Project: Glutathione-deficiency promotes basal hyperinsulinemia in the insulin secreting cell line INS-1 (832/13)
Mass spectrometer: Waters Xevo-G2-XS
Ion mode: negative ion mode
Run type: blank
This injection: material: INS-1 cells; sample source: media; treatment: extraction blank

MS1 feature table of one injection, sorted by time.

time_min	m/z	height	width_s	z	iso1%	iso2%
7.14	220.882	9.7e3	3	-	-	-
7.14	534.780	4.2e3	7	-	-	-
7.14	276.889	3.9e3	3	-	-	-
7.15	394.846	1.8e4	8	1	11	18
7.15	360.816	6.7e3	5	-	-	-
7.15	378.830	5.8e3	5	-	-	-
7.15	337.845	5.1e3	6	-	-	-
7.15	346.851	3.6e3	6	-	-	-
7.15	477.782	3.6e3	3	-	-	-
7.15	386.834	1.2e4	5	-	-	-
7.15	377.832	7.5e3	5	-	-	-
7.15	412.867	7.0e3	5	-	-	-
7.15	407.812	6.0e3	5	-	-	-
7.15	505.986	6.0e3	13	1	17	-
7.15	566.749	5.2e3	4	1	43	-
7.15	507.772	4.4e3	4	1	38	-
7.15	538.784	4.4e3	4	2	37	-
7.16	358.825	2.3e4	4	1	11	-
7.16	456.801	1.7e4	5	1	17	-
7.16	496.786	1.6e4	5	1	22	-
7.16	281.848	7.9e3	4	-	-	-
7.16	572.787	7.5e3	4	-	-	-
7.16	282.849	7.1e3	2	-	-	-
7.16	517.762	6.0e3	4	1	53	21
7.16	547.754	5.0e3	4	1	32	-
7.16	487.779	4.8e3	4	-	-	-
7.16	317.368	4.7e3	5	-	-	-
7.16	557.748	4.6e3	2	-	-	-
7.16	526.768	3.3e3	5	1	40	-
7.16	198.917	4.0e4	7	-	-	-
7.16	336.876	3.2e4	5	-	-	-
7.16	317.869	1.7e4	4	-	-	-
7.16	318.871	1.6e4	4	-	-	-
7.16	279.950	1.5e4	5	-	-	-
7.16	335.878	1.5e4	5	-	-	-
7.16	656.727	1.2e4	3	1	18	18
7.16	267.880	1.0e4	5	-	-	-
7.16	256.906	8.3e3	6	-	-	-
7.16	576.756	7.3e3	5	-	-	-
7.16	427.316	7.0e3	5	1	20	-
